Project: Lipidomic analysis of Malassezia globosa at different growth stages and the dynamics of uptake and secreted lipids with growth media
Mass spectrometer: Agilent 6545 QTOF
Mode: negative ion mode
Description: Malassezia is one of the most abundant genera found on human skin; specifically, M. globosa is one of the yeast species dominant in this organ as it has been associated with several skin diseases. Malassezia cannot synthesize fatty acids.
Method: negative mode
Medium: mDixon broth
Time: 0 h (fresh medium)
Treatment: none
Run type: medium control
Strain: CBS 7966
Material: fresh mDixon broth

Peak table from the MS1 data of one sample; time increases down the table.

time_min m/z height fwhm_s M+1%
23.78 502.365 1.4e3 10 -
23.78 383.318 1.1e3 2 -
23.78 529.321 9.8e2 3 -
23.78 713.623 1.5e3 7 -
23.78 117.000 1.1e3 8 -
23.78 460.335 1.1e3 3 -
23.78 276.057 1.1e3 5 -
23.79 144.052 2.3e3 7 -
23.79 265.052 1.8e3 6 -
23.79 104.021 1.7e3 8 -
23.79 201.056 1.7e3 5 -
23.79 217.052 1.6e3 7 -
23.79 607.460 1.4e3 6 48
23.79 1749.410 1.0e3 7 172
23.79 299.203 1.0e3 8 -
23.79 305.103 9.7e2 3 -
23.79 529.465 2.4e3 6 -
23.79 415.316 1.9e3 2 -
23.79 319.100 1.6e3 4 -
23.79 173.061 1.2e3 6 -
23.79 241.057 1.2e3 7 -
23.79 1676.395 1.1e3 7 -
23.80 233.009 2.5e3 8 -
23.80 314.080 2.1e3 5 -
23.80 205.014 2.1e3 11 -
23.80 129.000 1.6e3 9 -
23.80 274.060 1.6e3 6 -
23.80 149.009 1.5e3 6 -
23.80 313.218 1.5e3 6 -
23.80 317.106 1.3e3 3 -
23.80 264.056 1.3e3 6 -
23.80 216.054 1.3e3 6 -
23.80 294.181 1.1e3 6 -
23.80 510.319 1.1e3 4 -
23.80 315.077 9.9e2 8 -
23.80 454.293 9.8e2 10 -
23.81 318.103 2.1e3 4 -
23.81 304.052 2.0e3 7 -
23.81 289.059 2.0e3 4 -
23.81 275.057 1.9e3 7 -
23.81 509.317 1.9e3 10 -
23.81 685.591 9.6e2 7 -
23.81 240.061 2.5e3 4 -
23.81 428.271 2.4e3 7 -
23.81 261.004 1.7e3 6 -
23.81 232.013 1.7e3 7 -
23.81 166.042 1.7e3 5 -
23.81 190.019 1.4e3 6 -
23.81 557.348 1.3e3 5 -
23.81 1677.394 1.2e3 7 83
23.81 114.005 1.2e3 8 -
23.81 136.892 1.1e3 4 -
23.82 105.017 2.9e3 6 -
23.82 165.001 1.6e3 7 -
23.82 224.029 1.6e3 7 -
23.82 190.004 1.5e3 4 -
23.82 277.054 1.5e3 5 -
23.82 147.009 1.5e3 2 -
23.82 157.012 1.4e3 9 -
23.82 132.013 1.4e3 4 -
23.82 200.059 1.1e3 7 -
23.82 543.299 1.1e3 4 -
23.82 659.401 2.3e3 10 -
23.82 260.008 1.1e3 3 -
23.82 419.322 1.1e3 6 -
23.83 305.048 1.8e3 9 -
23.83 530.468 1.2e3 5 -
23.83 303.055 1.1e3 7 -
23.83 430.272 2.0e3 8 -
23.83 112.007 1.4e3 10 -
23.83 202.002 1.2e3 3 -
23.83 202.019 1.1e3 7 -
23.83 218.032 1.0e3 5 -
23.83 231.013 9.8e2 7 -
23.84 219.028 1.1e3 5 -
23.84 372.068 1.5e3 5 -
23.84 225.026 1.0e3 11 -
23.85 1953.474 1.2e3 5 134
23.85 242.177 9.7e2 9 -
23.86 460.335 1.1e3 4 -
23.86 1605.372 1.1e3 7 -
23.86 1937.427 2.5e3 4 141
23.86 134.894 2.5e3 10 -
23.86 163.004 1.1e3 4 -
23.87 1911.428 1.3e3 5 145
23.87 1952.474 1.3e3 4 -
23.87 1815.397 1.0e3 5 87
23.88 487.362 1.8e3 14 -
23.88 1910.428 1.1e3 5 -
23.89 247.062 1.0e3 8 -
23.89 415.319 2.3e3 11 -
23.89 444.321 1.6e3 10 -
23.90 461.330 2.1e3 19 -
23.90 340.206 9.6e2 5 -
23.91 593.132 1.0e3 6 -
23.92 501.308 1.1e3 11 -
23.93 248.961 1.2e3 9 -
23.93 490.315 1.0e3 4 -
23.93 284.268 9.6e2 1 -
23.93 448.316 1.0e3 6 -
23.94 559.313 9.7e2 15 -
23.97 542.319 1.0e3 18 -
23.97 415.310 2.1e3 3 -
23.97 102.005 1.4e3 1 -
23.98 514.325 2.2e3 18 -
23.99 572.312 1.1e3 18 -
24.01 573.309 1.5e3 10 -
24.01 454.292 9.6e2 4 -
24.02 116.928 1.9e3 3 -
24.02 510.319 1.0e3 3 -
24.02 168.836 9.6e2 2 -
24.03 443.320 1.2e3 4 -
24.03 312.173 1.0e3 24 -
24.04 487.364 2.2e3 4 -
24.04 490.315 1.1e3 4 -
24.07 756.628 1.3e3 15 -
24.07 241.056 1.0e3 3 -
24.07 516.324 1.7e3 20 -
24.08 559.322 1.1e3 6 -
24.08 559.313 9.7e2 12 -
24.09 502.367 1.0e3 6 -
24.10 415.314 2.4e3 6 -
24.10 257.937 1.1e3 6 -
24.10 414.328 9.8e2 8 -
24.11 755.625 2.2e3 17 -
24.11 769.622 2.1e3 13 57
24.11 460.333 1.1e3 4 -
24.12 543.317 1.4e3 5 -
24.12 487.359 2.0e3 6 46
24.12 218.928 1.2e3 11 -
24.13 531.318 1.9e3 11 -
24.13 471.333 1.1e3 19 -
24.13 557.369 9.7e2 4 -
24.13 174.007 1.3e3 3 -
24.14 428.307 9.7e2 7 -
24.14 502.325 1.1e3 9 -
24.16 1985.452 1.7e3 4 79
24.16 129.021 1.6e3 2 -
24.16 272.985 1.4e3 7 -
24.17 144.052 2.9e3 6 -
24.17 187.004 2.4e3 8 -
24.17 289.110 1.1e3 4 -
24.17 445.087 1.0e3 3 -
24.17 186.007 2.2e3 8 -
24.17 1825.430 2.0e3 12 -
24.17 203.000 1.6e3 8 -
24.17 1678.392 1.5e3 35 -
24.17 129.003 1.4e3 2 -
24.17 276.058 1.3e3 5 -
24.17 216.055 1.3e3 5 -
24.17 317.108 1.1e3 5 -
24.17 477.236 1.0e3 5 -
24.17 1528.357 9.7e2 33 -
24.18 298.049 2.3e3 5 -
24.18 265.052 2.2e3 4 -
24.18 217.053 2.0e3 4 -
24.18 264.056 1.9e3 4 -
24.18 200.060 1.5e3 4 -
24.18 374.112 1.0e3 5 -
24.18 190.004 1.8e3 3 -
24.18 313.218 1.5e3 10 -
24.18 203.017 1.5e3 7 -
24.18 303.055 1.5e3 5 -
24.18 1828.428 1.4e3 15 64
24.18 404.103 1.3e3 3 -
24.18 543.443 1.1e3 5 -
24.19 319.101 2.8e3 4 -
24.19 1753.410 1.4e3 12 -
24.19 173.061 1.3e3 4 -
24.19 288.112 1.1e3 4 -
24.19 1680.389 9.6e2 31 62
24.19 289.059 2.8e3 4 -
24.19 275.057 2.2e3 9 -
24.19 607.460 2.1e3 8 48
24.19 299.046 2.0e3 5 -
24.19 277.054 1.7e3 5 -
24.19 172.065 1.4e3 6 -
24.19 1676.394 1.4e3 9 -
24.19 157.014 1.3e3 5 -
24.19 305.103 1.3e3 4 -
24.19 735.505 1.1e3 2 -
24.20 318.104 2.2e3 4 -
24.20 114.005 1.7e3 5 -
24.20 117.000 1.4e3 3 -
24.20 510.320 1.3e3 9 -
24.20 1827.429 1.7e3 34 -
24.20 242.177 1.4e3 6 -
24.20 557.353 1.1e3 6 -
24.20 373.115 9.8e2 4 -
24.21 113.003 2.1e3 8 -
24.21 428.272 1.9e3 9 -
24.21 1529.354 1.6e3 6 -
24.21 156.014 1.4e3 8 -
24.22 444.322 1.8e3 15 -
24.22 1677.391 1.8e3 10 -
24.22 232.013 1.5e3 9 -
24.22 1604.372 1.2e3 7 -
24.22 493.341 9.9e2 4 -
24.22 474.316 2.6e3 14 -
24.22 1826.430 2.2e3 14 -
